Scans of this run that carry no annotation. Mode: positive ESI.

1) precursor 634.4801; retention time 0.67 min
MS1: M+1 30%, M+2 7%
strong (>30%): 89.061 133.091 177.119 291.239 617.456 634.484
medium (5-30%): 71.086 85.105 87.045 131.074 165.098 175.105 209.123 221.145 247.214 265.173 335.273 491.304

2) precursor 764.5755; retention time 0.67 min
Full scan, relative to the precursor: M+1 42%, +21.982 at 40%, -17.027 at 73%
strong (>30%): 311.267 339.299 617.456 634.484
medium (5-30%): 89.063 133.093 177.123 191.115 221.143 247.214 253.155 291.244 309.208 335.275 337.293 388.293 491.311 575.522

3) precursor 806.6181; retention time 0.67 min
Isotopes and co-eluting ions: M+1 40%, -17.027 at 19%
strong (>30%): 173.122 191.135 311.267 339.302 789.593
medium (5-30%): 75.045 117.095 133.091 175.133 231.169 249.184 307.222 340.312 365.269 423.307 477.304 539.412 597.443

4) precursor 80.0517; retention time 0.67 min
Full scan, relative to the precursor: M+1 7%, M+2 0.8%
strong (>30%): 53.041 80.052
medium (5-30%): 78.036
weak (<5%): 51.025

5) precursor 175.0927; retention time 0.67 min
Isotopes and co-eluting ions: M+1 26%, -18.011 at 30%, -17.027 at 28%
strong (>30%): 132.049
medium (5-30%): 53.039 77.040 80.051 104.057 118.074 130.063 157.081 158.067
weak (<5%): 44.048 55.055 91.055 103.057 120.085 146.083

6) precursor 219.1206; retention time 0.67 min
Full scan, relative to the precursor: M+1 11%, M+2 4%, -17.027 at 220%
strong (>30%): 160.080
medium (5-30%): 88.040 117.059 130.070 132.084 142.068 143.075 144.048 145.054 159.098 170.062
weak (<5%): 115.059 158.097 202.100

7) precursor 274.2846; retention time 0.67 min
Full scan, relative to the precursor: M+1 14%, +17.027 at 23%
strong (>30%): 57.073 71.086 88.080 106.088 160.077 274.282
medium (5-30%): 43.058 70.066 74.059 85.105 132.087 170.064
weak (<5%): 41.043 83.087 86.063 95.044 104.055 105.076

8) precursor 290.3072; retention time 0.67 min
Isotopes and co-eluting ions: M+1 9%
strong (>30%): 88.077 106.090 107.094 108.094 290.306
medium (5-30%): 43.054 57.071 58.073 70.066 71.086 72.091 85.103 89.081 90.083
weak (<5%): 41.042 42.036 44.050 86.107

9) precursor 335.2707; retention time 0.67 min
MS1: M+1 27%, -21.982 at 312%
strong (>30%): 81.070 93.072 95.088 290.308
medium (5-30%): 55.055 57.034 67.059 69.070 70.065 71.090 79.062 88.077 89.076 90.081 91.058 106.091 121.106 131.088

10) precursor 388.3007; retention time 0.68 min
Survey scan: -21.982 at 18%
strong (>30%): 81.071 84.084 91.056 93.072 94.067 95.086 105.071 106.075 121.102 124.118 129.055 134.101
medium (5-30%): 101.062 107.091 111.047 117.073 119.089 152.115

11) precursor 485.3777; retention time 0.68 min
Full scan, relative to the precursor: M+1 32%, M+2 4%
strong (>30%): 485.381
medium (5-30%): 102.094 184.181 302.209
weak (<5%): 84.082 123.127 128.107 133.105 203.080 221.101 355.284 385.282 388.295 424.328 483.865

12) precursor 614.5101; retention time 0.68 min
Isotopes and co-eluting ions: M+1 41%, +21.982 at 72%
strong (>30%): 89.061 133.087 415.266 485.368
medium (5-30%): 71.087 98.989 102.095 177.115 183.213 265.172 271.271 309.202 327.223 597.047 597.476 614.517
weak (<5%): 73.047 152.106

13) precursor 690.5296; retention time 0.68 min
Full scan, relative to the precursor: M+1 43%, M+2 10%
strong (>30%): 115.078 117.096 133.089 173.124 175.140 191.132 231.168 249.179 307.218 365.268 673.502 690.527
medium (5-30%): 57.035 59.054 99.084 113.063 423.321 539.391

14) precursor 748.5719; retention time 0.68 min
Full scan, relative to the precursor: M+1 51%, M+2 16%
strong (>30%): 115.079 117.094 133.089 173.118 191.132 249.179 307.228 312.274 365.273 423.312 673.487 731.543 748.578
medium (5-30%): 113.063 175.145 231.173 340.309 690.520

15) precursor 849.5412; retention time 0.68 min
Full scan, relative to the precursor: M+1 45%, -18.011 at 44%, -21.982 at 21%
strong (>30%): 340.309 385.282 731.546 748.563 831.556 849.544
medium (5-30%): 99.082 171.121 173.122 249.177 293.227 307.226 312.284 337.280 339.309 361.280 383.287 423.315

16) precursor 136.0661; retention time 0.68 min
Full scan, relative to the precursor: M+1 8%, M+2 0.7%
strong (>30%): 119.040 136.068
medium (5-30%): 65.016 67.031 92.028 94.043
weak (<5%): 109.053

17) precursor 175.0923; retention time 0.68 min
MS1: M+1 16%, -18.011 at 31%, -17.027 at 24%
strong (>30%): 130.070 132.047
medium (5-30%): 44.049 77.039 104.053 118.068 119.038 136.064 157.081 158.061

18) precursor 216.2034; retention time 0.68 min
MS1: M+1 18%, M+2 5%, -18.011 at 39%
strong (>30%): 55.057 57.070 69.072 83.087
medium (5-30%): 41.039 43.055 44.014 67.055 71.086 79.055 81.070 93.074 95.088 97.102 107.088 109.106 111.080 121.105

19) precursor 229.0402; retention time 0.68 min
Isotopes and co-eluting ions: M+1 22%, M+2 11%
strong (>30%): 229.043
medium (5-30%): 55.056 57.070 67.055 69.071 81.071 83.090 93.072 94.073 95.090 96.090 97.107 173.054 183.036 201.042
weak (<5%): 56.058 68.062 79.060

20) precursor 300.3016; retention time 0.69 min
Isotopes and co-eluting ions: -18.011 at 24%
strong (>30%): 60.044 69.072 71.090 81.071 83.087 93.072 201.042 252.275 254.299 270.286 282.297
medium (5-30%): 41.038 43.018 44.053 55.058 56.052 57.073 67.055

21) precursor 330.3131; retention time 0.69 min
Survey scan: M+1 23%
strong (>30%): 74.061
medium (5-30%): 56.054 60.045 282.290
weak (<5%): 57.070 72.083 73.031 81.072 86.063 97.101 252.281 264.283 265.266 294.287 312.304

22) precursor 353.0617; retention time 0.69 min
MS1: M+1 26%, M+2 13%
strong (>30%): 353.065
medium (5-30%): 74.061 271.088
weak (<5%): 43.020 55.057 57.072 81.072 95.088 97.107 107.089 109.104 121.102 123.082 133.108 147.084 273.103 289.100 336.310

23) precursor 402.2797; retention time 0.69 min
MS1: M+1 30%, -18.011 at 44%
strong (>30%): 67.056 74.026 79.055 81.071 91.055 93.072 105.070 107.091 119.092 121.102 131.088 133.105 171.120 353.059 356.267 384.265 402.281
medium (5-30%): 95.084

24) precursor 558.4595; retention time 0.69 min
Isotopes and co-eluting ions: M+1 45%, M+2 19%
strong (>30%): 558.458
medium (5-30%): 256.268
weak (<5%): 57.071 59.051 67.059 74.019 75.049 93.071 102.094 107.088 110.046 113.047 115.078 122.109 126.060 133.092 384.267 523.407

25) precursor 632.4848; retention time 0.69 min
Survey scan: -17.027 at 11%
strong (>30%): 115.078 117.094 133.089 173.126 191.132 249.175 307.228 615.462
medium (5-30%): 57.034 59.050 75.046 99.083 113.062 175.140 231.168 365.265 558.452 632.491

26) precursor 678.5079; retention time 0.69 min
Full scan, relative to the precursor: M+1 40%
strong (>30%): 133.091 661.476 678.508
medium (5-30%): 87.047 89.061 131.077 175.104 177.119 221.143 265.174 291.241 335.267 535.342
weak (<5%): 71.087 191.134 219.133 247.211 309.202

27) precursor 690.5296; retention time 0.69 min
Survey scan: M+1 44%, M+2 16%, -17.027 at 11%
strong (>30%): 59.049 115.078 117.093 133.091 173.120 175.136 191.130 231.166 249.175 307.218 661.480 673.505 678.504 690.531
medium (5-30%): 89.062 335.275 365.268 423.309

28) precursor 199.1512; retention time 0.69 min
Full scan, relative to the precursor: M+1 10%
strong (>30%): 67.057 109.106
medium (5-30%): 55.057 59.051 81.072 83.089
weak (<5%): 69.070 71.049 85.067 91.056 93.072 95.087 155.114

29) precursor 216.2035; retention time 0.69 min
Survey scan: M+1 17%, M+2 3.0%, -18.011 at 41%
strong (>30%): 55.056 57.070 67.056 69.071 83.088
medium (5-30%): 41.039 43.056 71.086 79.057 81.070 93.071 95.087 97.101 100.079 107.089 109.106 111.083 121.105

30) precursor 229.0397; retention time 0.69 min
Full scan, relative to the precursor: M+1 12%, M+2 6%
strong (>30%): 55.056 67.055 69.072 81.074 95.088 96.091 201.048 229.041
medium (5-30%): 41.039 43.055 68.057 79.055 83.089 86.009 93.071 97.107 183.034 187.026

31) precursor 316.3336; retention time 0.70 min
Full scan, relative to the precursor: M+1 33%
strong (>30%): 106.091 316.335
medium (5-30%): 57.071 67.055 69.071 70.066 71.086 81.071 83.087 85.106 86.098 88.077 95.088 97.104 109.104 123.119 141.130 298.325

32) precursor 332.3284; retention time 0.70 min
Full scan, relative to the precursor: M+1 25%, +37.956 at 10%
strong (>30%): 88.078 270.293 332.327
medium (5-30%): 57.071 70.066 71.086 150.118 314.314
weak (<5%): 41.041 85.105 97.068 102.095 114.071 130.073 132.105 316.335

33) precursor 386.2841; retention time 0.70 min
strong (>30%): 67.056 79.057 91.059 93.071 95.086 107.089 119.091 168.109 270.289 332.330 386.290
medium (5-30%): 81.071 82.067 84.082 96.082 105.072 117.073 147.123

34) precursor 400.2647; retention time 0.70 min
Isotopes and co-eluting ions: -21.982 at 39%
strong (>30%): 80.054 91.059 110.063 117.070 119.092 143.092 171.116 318.258 400.269
medium (5-30%): 55.055 67.055 79.054 81.072 93.075 95.092 98.062 105.073 109.103

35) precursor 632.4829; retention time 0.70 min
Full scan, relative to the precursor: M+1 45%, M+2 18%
strong (>30%): 115.079 117.096 133.087 173.122 191.132 231.166 249.177 307.221 615.452 632.477
medium (5-30%): 59.049 75.045 99.086 113.065 175.142 365.274 423.301 481.355

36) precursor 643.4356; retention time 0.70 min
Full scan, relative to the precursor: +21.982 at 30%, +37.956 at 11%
strong (>30%): 616.421
medium (5-30%): 352.162 615.462 643.431
weak (<5%): 117.091 334.161 545.443

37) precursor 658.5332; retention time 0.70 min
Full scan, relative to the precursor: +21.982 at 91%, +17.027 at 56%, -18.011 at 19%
strong (>30%): 133.089 459.305 616.421 658.527
medium (5-30%): 89.061 177.117 221.147 263.251 265.172 283.186 290.258 315.309 338.284 352.178 376.263 631.414 640.526 641.518

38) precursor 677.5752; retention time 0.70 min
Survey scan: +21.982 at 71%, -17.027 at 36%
strong (>30%): 677.575
medium (5-30%): 338.282 658.545 659.562
weak (<5%): 109.103 149.139 168.178 189.162 193.108 257.169 290.253 340.309 352.299 363.299 395.310 459.308 535.420 563.461

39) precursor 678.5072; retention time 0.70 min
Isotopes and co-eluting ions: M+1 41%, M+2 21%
strong (>30%): 89.061 133.089 661.484 678.515
medium (5-30%): 71.086 87.046 131.073 175.106 177.115 221.141 247.218 253.153 265.172 291.243 317.261 335.275 535.339 573.419

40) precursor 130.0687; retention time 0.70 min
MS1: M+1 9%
strong (>30%): 77.040 103.057 130.070
medium (5-30%): 53.041 128.053
weak (<5%): 41.041 51.026 102.047

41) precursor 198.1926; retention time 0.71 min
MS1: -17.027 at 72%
strong (>30%): 43.054 53.044 55.056 57.037 67.050 70.066 72.042 77.042 79.057 81.074 83.090 84.046 86.060 93.072 97.066 103.062 107.088 130.070

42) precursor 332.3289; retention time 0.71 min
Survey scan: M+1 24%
strong (>30%): 88.077 270.289 332.332
medium (5-30%): 43.055 57.070 70.071 71.089 150.116 314.321
weak (<5%): 44.050 81.069 85.106 98.987 107.057 114.074 146.109

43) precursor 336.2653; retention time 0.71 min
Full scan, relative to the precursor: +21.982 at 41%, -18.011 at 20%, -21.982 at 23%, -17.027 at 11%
strong (>30%): 94.066 270.291 332.327 336.264
medium (5-30%): 58.030 67.054 69.073 70.070 81.072 83.089 84.084 88.077 91.059 93.072 95.084 109.104 115.076 291.197

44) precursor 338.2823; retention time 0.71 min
strong (>30%): 238.185 338.282
medium (5-30%): 55.055 56.050 58.031 67.056 69.072 70.066 79.058 82.067 85.105 95.088 107.089 109.104 126.131 166.167 198.157 320.269

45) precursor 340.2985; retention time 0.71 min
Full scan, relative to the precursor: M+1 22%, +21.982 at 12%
strong (>30%): 70.068 81.072 95.090 140.149 168.178 208.174 226.189
medium (5-30%): 55.057 58.031 67.055 69.071 83.087 84.049 109.103 123.119 180.145 198.157 322.284

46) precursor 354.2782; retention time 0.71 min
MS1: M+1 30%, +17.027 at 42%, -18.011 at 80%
strong (>30%): 67.056 69.071 74.030 79.057 81.072 83.090 87.051 93.074 95.088 107.085 123.119 135.118 140.147 147.119 226.189 290.249 308.271 336.264

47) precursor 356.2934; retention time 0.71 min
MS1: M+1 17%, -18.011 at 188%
strong (>30%): 74.025 262.265 292.273 310.285 320.274 338.282
medium (5-30%): 55.057 57.070 67.059 69.071 70.065 79.055 81.072 93.075 95.088 121.102 224.171 262.035

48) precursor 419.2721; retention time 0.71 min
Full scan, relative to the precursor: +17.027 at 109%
strong (>30%): 155.014
medium (5-30%): 57.071 67.055 69.072 71.089 81.071 83.084 85.103 95.086 97.101 98.988 107.086 109.104 121.107 135.120 149.028 149.139 265.264

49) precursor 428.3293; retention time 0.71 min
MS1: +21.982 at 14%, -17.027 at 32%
strong (>30%): 55.055 67.056 69.070 71.085 74.064 83.090 85.068 95.086 97.102 109.101 123.124 137.097 151.116 155.011 155.147 165.134 393.290 428.332

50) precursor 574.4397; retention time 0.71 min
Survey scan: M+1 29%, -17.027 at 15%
strong (>30%): 115.079 117.093 133.089 173.122 191.130 249.179 557.416
medium (5-30%): 57.034 59.050 75.044 99.084 113.063 175.138 231.171 307.221 365.265 423.309 481.349

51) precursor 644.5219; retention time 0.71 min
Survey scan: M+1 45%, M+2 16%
strong (>30%): 89.060 617.427
medium (5-30%): 59.050 115.076 117.096 133.083 173.122 177.117 191.138 213.233 221.151 257.250 353.237 371.239 459.305 557.433 574.520 627.507

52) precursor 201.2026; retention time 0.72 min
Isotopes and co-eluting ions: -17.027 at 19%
strong (>30%): 86.098 88.116 113.032
medium (5-30%): 41.044 43.054 57.036 69.070 71.087 81.071 84.046 96.091 106.077 112.030 114.001 126.042 144.054 162.082 196.021

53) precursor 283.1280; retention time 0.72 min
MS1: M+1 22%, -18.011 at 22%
strong (>30%): 119.051
medium (5-30%): 83.085 91.056 93.070
weak (<5%): 67.056 69.072 81.034 101.060 109.069 131.083 153.031 168.970 179.109 223.978

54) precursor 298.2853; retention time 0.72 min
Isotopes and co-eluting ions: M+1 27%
strong (>30%): 55.058 57.071 67.056 69.036 71.089 75.028 79.054 81.075 82.066 83.088 85.105 93.072 94.070 95.087 107.085 109.106 136.068 280.266

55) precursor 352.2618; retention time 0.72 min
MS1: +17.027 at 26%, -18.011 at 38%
strong (>30%): 55.052 57.071 67.055 69.073 71.086 79.055 81.072 83.084 85.067 93.075 95.088 97.104 99.085 107.094 109.104 110.063 111.083 352.263

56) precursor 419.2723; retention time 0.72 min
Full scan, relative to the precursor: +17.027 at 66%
strong (>30%): 98.987 149.028 155.014
medium (5-30%): 55.060 57.071 67.057 69.073 71.086 81.075 83.089 85.105 95.090 97.109 109.106 121.104 135.122 247.255 265.266

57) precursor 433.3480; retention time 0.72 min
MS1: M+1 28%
strong (>30%): 271.216 289.227
medium (5-30%): 55.055 57.071 67.056 69.074 71.092 73.070 89.064 95.092 97.068 115.078 119.086 159.123 173.135 253.202 283.257 433.347

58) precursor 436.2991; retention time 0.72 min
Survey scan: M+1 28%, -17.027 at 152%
strong (>30%): 155.016 376.274
medium (5-30%): 69.071 81.075 83.090 85.101 95.087 98.987 109.107 111.120 121.102 123.119 135.123 163.153 247.247 265.257 271.211 289.234

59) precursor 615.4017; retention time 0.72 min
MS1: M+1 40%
strong (>30%): 588.391
medium (5-30%): 278.124 296.132 352.168 367.329 376.268 447.373
weak (<5%): 155.014 180.148 311.274 334.149 339.296 517.425

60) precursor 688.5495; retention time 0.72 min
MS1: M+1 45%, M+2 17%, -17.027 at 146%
strong (>30%): 89.063 133.089 503.319 688.550
medium (5-30%): 177.119 221.151 257.255 301.286 309.197 312.269 313.271 459.300 588.388 671.516
weak (<5%): 45.034 97.105 99.115 131.075

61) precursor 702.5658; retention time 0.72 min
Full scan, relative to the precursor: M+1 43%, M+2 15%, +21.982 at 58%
strong (>30%): 89.061 133.092 503.329 688.539 702.575
medium (5-30%): 177.121 221.155 271.272 299.221 309.202 313.268 315.301 353.218 397.252 415.267 671.531 685.537
weak (<5%): 175.092

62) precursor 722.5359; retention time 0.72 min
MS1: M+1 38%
strong (>30%): 705.510 722.536
medium (5-30%): 89.063 133.089 177.117 265.172 291.238 335.270
weak (<5%): 85.102 87.049 131.077 175.097 219.127 221.147 309.197 353.232 579.361 702.571

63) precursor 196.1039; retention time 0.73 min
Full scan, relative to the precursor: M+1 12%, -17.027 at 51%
strong (>30%): 91.058 119.052 136.081 137.065
medium (5-30%): 107.050 113.030 118.068
weak (<5%): 109.068

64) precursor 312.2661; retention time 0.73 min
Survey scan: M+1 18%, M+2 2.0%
strong (>30%): 67.055 70.067 81.070 95.088 140.149 180.143 198.157
medium (5-30%): 55.054 58.030 82.064 83.087 84.048 112.113 123.121 152.148 162.132 208.173 288.298

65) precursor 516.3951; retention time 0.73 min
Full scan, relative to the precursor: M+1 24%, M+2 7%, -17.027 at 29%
strong (>30%): 115.076 133.088 261.035
medium (5-30%): 57.037 59.051 75.044 99.082 113.060 117.096 173.118 191.136 197.063 249.177 273.108 274.110 307.224 355.078 499.383

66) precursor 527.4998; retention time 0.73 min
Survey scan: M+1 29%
strong (>30%): 527.502
medium (5-30%): 60.045 271.248 300.307 509.493
weak (<5%): 210.189 228.202 229.232 254.221 281.262 282.286 318.313 491.484

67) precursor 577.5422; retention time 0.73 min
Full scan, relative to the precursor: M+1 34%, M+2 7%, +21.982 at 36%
strong (>30%): 577.543
medium (5-30%): 265.259 527.505
weak (<5%): 57.071 69.070 71.086 81.072 83.087 85.102 95.088 97.104 109.104 111.116 123.121 125.136 135.122 239.242 247.251

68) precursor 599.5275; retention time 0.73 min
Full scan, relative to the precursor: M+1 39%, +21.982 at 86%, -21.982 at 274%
strong (>30%): 577.543 599.536
medium (5-30%): 95.087 313.283
weak (<5%): 67.055 91.058 109.104 239.242

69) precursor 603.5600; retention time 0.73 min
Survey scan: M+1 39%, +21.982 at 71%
strong (>30%): 603.562
medium (5-30%): 265.259
weak (<5%): 67.056 69.072 81.072 83.089 95.086 97.102 109.103 111.119 121.105 123.121 135.120 149.136 151.153 163.153 247.253 599.522

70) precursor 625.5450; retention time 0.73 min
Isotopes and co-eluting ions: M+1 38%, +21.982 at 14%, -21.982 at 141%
strong (>30%): 603.559 625.545
medium (5-30%): 95.088 203.188 265.259 339.304
weak (<5%): 83.088 97.104 107.089 119.091 121.105 133.105

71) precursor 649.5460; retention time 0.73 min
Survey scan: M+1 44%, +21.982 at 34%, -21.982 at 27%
strong (>30%): 625.545 649.539
medium (5-30%): 93.071 131.091 339.309
weak (<5%): 67.055 69.070 79.058 81.071 95.088 119.086 121.104 135.122 143.089 147.119 201.170 247.255 265.262

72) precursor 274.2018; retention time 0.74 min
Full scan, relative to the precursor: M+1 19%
strong (>30%): 86.099 144.086
weak (<5%): 69.071 161.110

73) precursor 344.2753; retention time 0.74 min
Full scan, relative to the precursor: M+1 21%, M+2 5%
strong (>30%): 69.071 83.087 95.088 240.278 298.267 344.272
medium (5-30%): 55.055 67.055 76.022 81.072 85.102 87.030 97.100 101.041 109.101 116.054 255.221 327.243

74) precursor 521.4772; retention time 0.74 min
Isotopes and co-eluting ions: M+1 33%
strong (>30%): 521.474
medium (5-30%): 57.071 69.072 71.087 81.074 83.088 85.104 95.088 97.107 109.104 111.120 121.104 123.119 135.122 209.194 211.213 237.225 240.276

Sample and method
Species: Homo sapiens
MS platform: ABI Sciex 6600 TripleTOF
Sample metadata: strain: MCF-7; material: breast cancer cells; genotype: YEATS8 knockdown; sample source: MCF-7 cell; chromatography: Reversed phase; ACQUITY UPLC BEH Amide (100 x 2.1mm,1.7um)
Study: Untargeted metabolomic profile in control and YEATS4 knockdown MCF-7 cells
